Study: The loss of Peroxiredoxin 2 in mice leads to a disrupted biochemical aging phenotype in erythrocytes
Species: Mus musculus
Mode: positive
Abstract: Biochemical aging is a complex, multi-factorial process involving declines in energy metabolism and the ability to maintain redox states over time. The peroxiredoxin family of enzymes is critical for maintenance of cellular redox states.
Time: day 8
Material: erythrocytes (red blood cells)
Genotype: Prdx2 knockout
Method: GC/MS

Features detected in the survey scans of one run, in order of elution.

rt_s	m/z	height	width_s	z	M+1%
268	101.0	1.2e5	1	-	-
268	81.1	1.1e5	2	-	-
268	55.1	1.1e5	2	-	-
268	187.4	1.1e5	2	-	-
268	117.0	1.0e5	2	-	-
268	179.6	1.0e5	3	-	-
268	84.0	9.7e4	2	-	-
268	116.1	8.7e4	2	-	-
268	197.1	8.2e4	1	-	-
268	106.9	8.1e4	1	-	-
268	52.2	8.1e4	2	-	-
268	226.2	7.4e4	2	-	-
268	155.1	7.2e4	1	-	-
268	114.1	6.7e4	1	-	-
268	60.1	6.2e4	2	-	-
269	102.0	2.4e5	1	-	-
269	318.2	2.3e5	2	1	31
269	225.2	2.3e5	2	-	-
269	130.9	1.5e5	2	-	-
269	57.0	1.3e5	2	-	-
269	86.1	1.3e5	2	-	-
269	63.1	1.0e5	2	-	-
269	180.1	9.5e4	1	-	-
269	224.6	9.1e4	2	-	-
269	130.1	8.5e4	2	-	-
269	221.2	6.5e4	1	-	-
269	61.3	6.5e4	2	-	-
269	267.1	6.1e4	5	-	-
270	95.9	7.4e4	3	-	-
270	282.2	6.6e4	2	-	-
271	206.4	9.1e4	3	-	-
271	162.9	6.0e4	1	-	-
271	170.2	7.2e4	2	-	-
272	68.7	9.8e4	2	-	-
273	281.1	1.2e5	4	-	-
273	119.2	7.6e4	2	-	-
275	149.0	9.7e4	3	-	-
275	146.0	8.4e4	2	-	-
275	116.1	7.7e4	1	-	-
275	95.9	5.9e4	1	-	-
